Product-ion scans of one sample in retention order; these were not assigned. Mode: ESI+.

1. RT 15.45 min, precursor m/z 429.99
Product m/z = 305.278 309.383 311.350 326.033 327.191 340.156 341.245 358.217 397.339 402.231 403.163 412.013
Height = 6 3 18 15 3 4 2 5 5 100 15 22

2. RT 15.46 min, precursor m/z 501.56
Product m/z = 354.915 375.300 388.087 389.276 413.306 428.457 442.262 443.326 454.500 455.489 457.374 468.291 469.287 470.374 472.275 482.293 483.403 484.296
Height = 25 43 25 25 25 25 43 48 42 30 58 53 51 27 79 100 68 33

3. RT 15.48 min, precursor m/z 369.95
Product m/z = 237.267 257.126 269.324 279.229 281.164 301.302 309.153 311.196 324.384 325.254 326.671 327.274 328.313 333.346 337.190 341.269 351.168 352.164
Height = 13 11 11 14 19 90 24 35 92 16 23 100 16 18 47 11 64 25

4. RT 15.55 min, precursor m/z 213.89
Product m/z = 83.115 87.926 89.885 93.886 125.001 129.012 139.181 145.025 153.050 157.000 168.097 171.039 172.075 181.100 184.201 185.028 195.052 196.156
Height = 20 30 16 38 23 33 51 55 21 42 43 61 54 49 42 19 66 100

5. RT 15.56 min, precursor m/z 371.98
Product m/z = 191.158 197.156 229.775 238.190 259.184 268.297 283.234 303.059 313.383 315.212 329.313 335.342 339.320 354.218 355.255
Height = 3 3 2 3 7 100 10 2 4 2 3 2 13 5 6

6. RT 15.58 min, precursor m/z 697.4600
Product m/z = 283.328 305.203 306.218 311.329 345.350 389.164 413.294 414.254 415.328 487.732 553.303 629.134 639.316 661.427 664.503 669.821 679.421 680.431
Height = 9 26 10 67 10 11 58 100 27 8 8 8 17 7 10 8 20 24

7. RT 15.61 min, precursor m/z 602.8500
Product m/z = 305.286 384.338 430.178 477.173 482.222 484.225 498.324 499.294 512.078 528.226 529.156 530.285 543.530 545.560 574.227 575.236 583.406 585.451
Height = 11 16 23 22 23 19 48 15 13 83 24 25 22 13 100 31 14 18

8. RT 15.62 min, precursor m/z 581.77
Product m/z = 191.143 261.211 262.123 302.348 330.001 331.093 342.175 343.253 455.068 456.337 469.249 523.154 534.238 535.275 549.510 553.354 562.436 563.437
Height = 20 100 37 21 43 38 47 34 22 45 42 23 43 45 26 47 22 35

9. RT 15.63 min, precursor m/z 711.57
Product m/z = 283.340 598.296 599.379 625.116 626.161 641.949 650.176 651.308 652.532 653.623 665.337 678.414 679.377 680.312 682.369 683.404 692.625 693.466
Height = 45 59 54 55 58 44 41 70 52 58 47 56 100 36 44 35 70 89

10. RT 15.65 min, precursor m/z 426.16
Product m/z = 322.360 332.159 334.107 348.125 362.052 363.075 365.247 376.069 378.183 379.161 380.184 408.113 409.096
Height = 3 3 4 4 24 3 2 14 15 3 13 100 14

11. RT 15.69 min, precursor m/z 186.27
Product m/z = 81.991 84.012 111.029 119.054 125.015 125.984 127.055 129.069 142.027 143.088 145.167 153.097 155.160 156.037 157.052 167.066 168.042 170.180
Height = 8 44 9 12 13 9 12 8 50 17 10 67 34 15 56 17 100 11

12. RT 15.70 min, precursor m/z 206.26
Product m/z = 80.999 86.077 127.991 140.138 145.025 146.987 160.058 162.064 173.131 174.076 177.127 179.068 187.167 188.041 189.087 199.858
Height = 2 4 3 8 2 100 9 3 3 4 8 16 4 11 3 3

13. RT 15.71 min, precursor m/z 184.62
Product m/z = 59.944 86.055 98.884 124.851 126.070 127.049 127.886 138.012 139.104 140.140 142.129 150.022 152.175 154.960 155.997 157.055 166.051 167.002
Height = 7 41 5 26 5 11 9 57 16 4 4 4 5 57 100 4 9 11

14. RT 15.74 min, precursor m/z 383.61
Product m/z = 293.107 295.325 305.197 321.075 322.169 323.370 325.283 327.164 339.179 349.069 350.233 351.292 365.216 366.315 367.181
Height = 7 3 9 60 2 4 4 5 3 100 3 4 5 2 21

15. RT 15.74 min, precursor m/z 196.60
Product m/z = 68.996 80.931 95.126 111.031 122.933 137.057 138.150 139.057 141.014 151.154 151.991 164.169 165.179 178.064 179.062 180.140 184.167
Height = 4 2 3 3 7 4 7 16 3 10 39 6 12 11 100 6 2

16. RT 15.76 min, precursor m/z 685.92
Product m/z = 353.436 401.838 429.163 430.149 446.037 447.510 462.203 483.579 548.645 625.440 627.418 628.559 632.613 655.436 658.323 659.807 667.233 668.178
Height = 57 44 43 34 29 32 26 28 27 55 78 34 26 59 30 28 56 100

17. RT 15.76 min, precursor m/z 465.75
Product m/z = 329.320 337.030 338.340 339.293 355.085 397.153 398.306 405.226 406.153 407.110 408.305 419.240 432.119 433.308 434.407 446.414 447.511 448.415
Height = 61 43 70 38 36 74 44 59 59 58 41 46 90 70 78 95 100 60

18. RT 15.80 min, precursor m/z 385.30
Product m/z = 287.238 293.066 321.061 322.045 324.404 349.053 350.051 367.089 368.153
Height = 2 4 60 6 10 100 12 42 5

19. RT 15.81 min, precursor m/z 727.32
Product m/z = 308.170 373.274 430.240 433.209 509.324 555.983 609.406 623.326 641.381 653.223 655.363 668.550 669.587 683.430 699.232 700.169 708.514 709.403
Height = 10 11 14 7 10 6 8 25 8 35 12 6 6 6 100 7 8 6

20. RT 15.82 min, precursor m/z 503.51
Product m/z = 357.248 390.206 391.198 395.116 415.382 441.263 442.236 443.252 445.313 446.323 457.311 458.431 459.405 471.297 473.264 484.701 485.421 486.220
Height = 19 10 14 9 11 8 9 13 43 15 9 10 12 16 8 47 100 37

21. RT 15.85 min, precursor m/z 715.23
Product m/z = 283.275 311.256 425.261 438.431 602.218 603.100 647.148 655.513 656.530 657.563 681.460 683.446 695.691 696.749 697.587 698.758 702.585 713.581
Height = 52 44 44 42 37 35 38 99 50 100 39 73 40 49 62 40 43 49

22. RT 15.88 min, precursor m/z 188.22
Product m/z = 83.899 84.968 85.905 124.099 126.120 128.062 130.069 131.129 142.036 143.052 144.162 147.147 155.105 169.158 170.126 172.138
Height = 33 2 6 7 8 2 100 3 41 2 6 3 2 10 20 4

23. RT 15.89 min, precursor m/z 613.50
Product m/z = 255.202 357.066 443.408 500.176 527.320 552.514 553.483 554.304 555.360 569.452 570.524 580.304 581.293 584.589 594.407 595.446 596.704 603.432
Height = 21 62 24 44 32 25 39 52 100 30 32 39 34 31 54 86 23 24

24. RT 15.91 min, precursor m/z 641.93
Product m/z = 283.350 336.971 357.069 358.399 359.225 434.341 526.432 529.284 568.413 569.353 581.569 583.394 595.141 597.414 608.594 609.455 623.374 624.415
Height = 100 18 22 27 26 21 20 26 18 37 18 25 43 29 20 26 51 25

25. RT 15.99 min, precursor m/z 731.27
Product m/z = 311.166 613.334 617.781 644.985 655.648 656.819 662.015 668.422 669.575 671.620 672.555 673.451 698.563 702.270 711.693 712.600 713.657 721.942
Height = 23 16 14 25 15 16 15 15 29 100 43 26 26 13 39 52 42 16

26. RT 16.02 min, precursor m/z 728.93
Product m/z = 305.262 373.185 430.296 433.241 509.197 555.307 563.232 607.324 609.333 623.262 624.388 653.257 654.254 655.270 669.600 699.303 700.225 709.599
Height = 6 11 10 9 6 13 6 8 12 24 7 42 14 20 9 100 28 7

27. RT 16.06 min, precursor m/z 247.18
Product m/z = 84.909 96.987 99.984 117.948 135.000 139.098 148.004 165.961 175.224 186.892 200.016 201.053 202.184 204.203 210.267 219.120 228.083 229.219
Height = 17 35 32 26 100 18 18 16 16 32 13 38 21 12 39 28 48 39

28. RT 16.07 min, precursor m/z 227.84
Product m/z = 94.959 117.022 120.992 132.920 149.035 155.131 158.871 168.965 172.029 185.215 191.239 193.083 194.938 199.208 209.186 210.174
Height = 2 5 2 6 7 4 5 100 2 3 2 2 12 2 18 12

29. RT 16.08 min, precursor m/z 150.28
Product m/z = 62.892 80.917 82.066 87.952 88.934 92.907 95.052 105.036 107.051 109.089 121.037 121.990 122.982 131.106 132.057 133.076 140.119
Height = 7 12 2 6 4 5 13 11 6 3 10 6 7 10 100 48 4

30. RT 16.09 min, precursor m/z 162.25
Product m/z = 83.084 94.882 98.000 99.030 102.986 104.977 107.896 114.983 119.080 120.989 131.087 133.001 134.022 134.935 143.080 145.141 146.133
Height = 10 11 2 22 4 19 9 45 22 29 9 100 49 14 10 62 3

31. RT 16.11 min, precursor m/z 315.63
Product m/z = 134.936 164.140 169.957 180.149 187.078 188.122 191.062 203.047 227.129 241.185 246.982 254.317 269.278 272.195 283.045 287.114 297.311 299.345
Height = 64 42 16 19 100 32 16 24 28 25 32 20 33 36 25 18 39 23

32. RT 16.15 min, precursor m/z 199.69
Product m/z = 72.010 84.105 85.008 109.950 110.984 112.045 113.062 125.106 129.112 130.171 155.049 156.168 163.153 167.130 181.158 183.108 185.056 189.900
Height = 6 3 4 9 12 3 3 4 100 12 4 6 3 27 15 3 3 3

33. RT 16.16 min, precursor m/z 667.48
Product m/z = 283.342 309.310 357.207 385.285 550.068 554.264 555.124 581.264 607.392 608.269 609.203 610.362 634.645 635.558 638.084 648.404 649.335 650.411
Height = 48 24 18 100 14 21 35 29 19 20 37 35 21 18 14 23 46 16

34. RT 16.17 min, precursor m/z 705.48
Product m/z = 261.199 321.298 335.322 342.093 467.178 579.495 580.243 593.185 643.634 645.472 646.445 647.374 672.646 673.549 685.700 686.620 687.436 703.638
Height = 31 29 22 79 27 32 49 25 24 100 45 23 31 39 40 40 39 61

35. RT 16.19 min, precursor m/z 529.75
Product m/z = 359.219 365.155 366.127 382.174 413.354 417.176 468.449 470.501 471.273 472.342 484.241 485.421 493.235 496.273 497.449 510.452 511.425 512.469
Height = 47 31 45 27 34 63 30 50 64 28 32 37 29 33 67 51 100 46

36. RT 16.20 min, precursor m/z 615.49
Product m/z = 311.223 499.200 502.178 503.174 527.431 543.314 554.412 555.341 556.410 557.282 568.291 569.628 570.375 571.648 582.402 583.418 597.391 598.320
Height = 4 4 4 5 4 6 4 12 13 100 3 4 4 4 7 8 16 6

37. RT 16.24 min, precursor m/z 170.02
Product m/z = 84.040 101.053 109.099 109.985 111.937 123.007 124.009 125.030 126.158 127.088 128.172 136.964 137.964 141.044 142.109 151.114 151.974 153.072
Height = 3 4 9 4 4 5 10 3 4 3 3 3 4 16 4 41 100 9

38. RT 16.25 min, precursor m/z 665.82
Product m/z = 283.343 311.283 359.291 383.345 413.279 414.247 551.545 552.381 553.398 607.624 608.388 609.404 619.520 633.312 636.126 646.773 647.435 648.376
Height = 6 5 4 4 5 4 10 27 13 25 100 27 4 8 9 7 17 10

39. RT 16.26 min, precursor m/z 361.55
Product m/z = 122.055 191.121 192.194 249.019 259.247 276.088 301.239 303.297 304.254 315.326 316.327 317.393 318.124 328.260 329.293 331.945 343.285 344.270
Height = 20 100 9 10 6 6 13 29 8 6 9 8 5 7 26 7 30 13

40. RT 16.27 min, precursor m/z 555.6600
Product m/z = 191.139 305.214 371.428 430.263 442.215 451.217 471.210 483.435 495.235 497.178 522.244 523.287 524.273 527.229 528.316 537.316 538.322 539.342
Height = 5 6 4 5 3 13 3 5 4 3 3 5 3 100 26 13 6 7

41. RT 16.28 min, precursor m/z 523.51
Product m/z = 299.362 355.355 376.243 377.101 407.664 462.134 463.312 464.247 465.293 476.391 477.510 478.485 490.336 491.435 494.492 495.294 504.534 505.529
Height = 19 29 21 26 21 28 57 61 77 21 47 25 100 65 51 25 90 77

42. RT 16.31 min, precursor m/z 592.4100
Product m/z = 361.210 365.322 475.287 479.064 523.161 531.578 533.368 534.172 545.398 546.377 547.253 559.385 560.257 561.190 572.966 573.760 574.470 575.241
Height = 31 48 41 56 36 58 74 38 33 34 33 72 35 32 50 100 94 54

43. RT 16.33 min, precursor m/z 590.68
Product m/z = 307.235 311.149 421.279 485.469 501.465 502.753 517.565 529.466 531.516 532.422 543.856 545.582 547.299 557.443 560.333 561.177 571.530 572.452
Height = 26 23 20 19 21 21 19 33 100 29 23 39 17 31 21 21 93 30

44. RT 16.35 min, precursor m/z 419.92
Product m/z = 190.986 275.049 293.200 294.292 301.291 303.142 307.010 321.259 345.192 359.203 361.184 362.140 375.257 387.340 391.235 392.360 401.285 402.354
Height = 27 36 67 27 25 27 34 34 100 49 93 28 27 70 81 32 67 42

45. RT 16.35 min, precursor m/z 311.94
Product m/z = 134.962 142.954 164.950 181.123 191.057 200.064 251.137 253.186 254.149 265.092 267.111 268.160 275.190 279.174 280.185 283.182 293.231 294.160
Height = 22 100 29 21 16 26 35 89 20 21 29 31 14 73 39 22 84 96

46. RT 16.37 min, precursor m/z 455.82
Product m/z = 261.074 315.200 329.407 330.180 331.174 339.229 343.161 367.244 371.190 387.113 396.296 397.159 398.152 409.158 423.288 424.368 437.399 438.202
Height = 100 15 67 42 10 11 22 11 25 27 12 26 12 13 46 12 20 23

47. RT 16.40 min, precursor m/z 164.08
Product m/z = 68.885 79.032 85.057 105.076 106.981 118.981 120.124 120.991 123.128 132.105 133.027 135.008 136.017 136.989 145.154 146.137
Height = 5 3 3 15 18 8 63 100 14 25 9 8 7 8 9 7

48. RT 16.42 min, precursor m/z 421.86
Product m/z = 126.043 146.852 305.157 318.294 319.329 321.320 333.364 353.169 361.309 362.437 363.353 364.279 365.228 377.363 389.234 390.347 403.369 404.321
Height = 9 13 10 100 14 60 7 6 13 17 86 17 6 7 17 7 26 12

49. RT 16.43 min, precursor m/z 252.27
Product m/z = 135.042 140.055 164.172 177.127 179.176 181.133 191.170 192.156 193.103 194.235 195.107 205.007 207.138 208.180 223.193 224.075 234.192 235.165
Height = 34 29 12 13 11 14 19 13 55 21 29 19 100 29 66 18 15 26

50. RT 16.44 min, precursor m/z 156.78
Product m/z = 58.027 69.968 71.892 74.018 85.014 95.069 97.012 110.011 110.996 112.014 112.848 114.994 126.940 127.866 128.995 138.045
Height = 5 9 16 2 65 2 3 100 5 5 2 3 10 7 9 5

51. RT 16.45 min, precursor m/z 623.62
Product m/z = 340.139 504.379 511.228 512.169 537.324 539.125 554.918 562.220 563.248 564.369 565.350 566.294 579.371 590.368 591.422 604.402 605.365 606.392
Height = 37 35 79 34 46 39 64 38 46 82 70 38 34 45 87 65 100 50

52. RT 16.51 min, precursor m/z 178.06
Product m/z = 59.904 62.956 84.043 104.984 107.001 111.891 118.057 120.164 123.102 131.054 133.055 135.092 146.057 149.100 152.883 159.062 160.161 161.002
Height = 6 12 12 16 7 5 13 14 5 21 16 15 4 100 5 39 58 14

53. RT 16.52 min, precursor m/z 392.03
Product m/z = 148.985 264.247 265.254 266.165 280.111 281.219 313.153 331.144 333.333 335.371 347.279 359.242 360.285 361.254 363.147 373.336 374.277 375.316
Height = 34 33 55 100 13 18 22 24 68 30 20 39 14 13 24 46 24 19

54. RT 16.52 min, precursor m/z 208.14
Product m/z = 98.018 111.970 132.999 137.105 140.129 141.138 148.123 151.060 163.080 164.004 165.025 166.062 167.045 177.071 179.058 180.147 181.145 189.997
Height = 42 15 11 8 35 5 5 7 6 5 21 4 3 5 100 7 13 5

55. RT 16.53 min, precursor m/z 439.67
Product m/z = 323.258 327.320 328.236 365.371 371.322 379.168 380.441 381.359 382.143 383.178 384.167 395.229 406.396 407.347 408.299 420.211 421.310 422.180
Height = 8 16 8 8 10 17 100 23 10 63 18 13 23 62 18 11 37 13

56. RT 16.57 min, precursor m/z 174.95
Product m/z = 60.000 69.982 111.957 114.093 116.076 128.872 130.011 140.058 157.004 158.107
Height = 29 4 3 3 30 100 27 4 43 72

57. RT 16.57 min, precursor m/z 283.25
Product m/z = 97.988 126.039 158.043 159.075 170.007 207.156 209.041 211.067 219.020 223.111 237.158 239.161 250.155 251.147 253.212 255.050 264.136 265.302
Height = 10 8 100 10 14 9 40 6 6 12 82 6 40 34 35 42 13 19

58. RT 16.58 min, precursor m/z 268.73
Product m/z = 80.968 95.067 97.078 108.986 110.953 123.138 157.049 179.121 181.150 197.029 206.968 209.096 211.154 224.756 237.199 239.041 241.169 251.237
Height = 41 80 29 54 31 75 35 25 38 37 25 49 100 30 62 33 34 65

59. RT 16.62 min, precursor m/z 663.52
Product m/z = 357.351 370.273 413.168 495.366 550.125 551.306 559.164 591.410 603.421 604.368 605.390 607.327 617.182 631.410 635.296 636.301 644.239 645.357
Height = 3 4 14 5 3 48 3 4 3 3 4 100 3 3 10 5 4 4

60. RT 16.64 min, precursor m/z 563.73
Product m/z = 394.461 431.500 444.738 451.198 463.325 475.283 501.281 502.352 503.274 504.213 505.379 506.562 518.506 530.311 531.370 544.479 545.315 546.414
Height = 20 22 24 32 17 19 44 41 55 32 61 17 20 90 62 61 100 22

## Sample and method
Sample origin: Mus musculus
Instrument: LTQ FT
Study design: Mouse embryo tissue sections at embryonic day 12.5 or 15.5 were analysed by nanoDESI mass spectrometry with data-dependent MS/MS. Different embryonic regions (spinal cord, motor pool, limb, abdomen, trunk) and solvents were sampled, covering phospholipids and small metabolites.
Material: abdomen tissue section
Project: mouse embryo tissue section nanoDESI data dependent collection
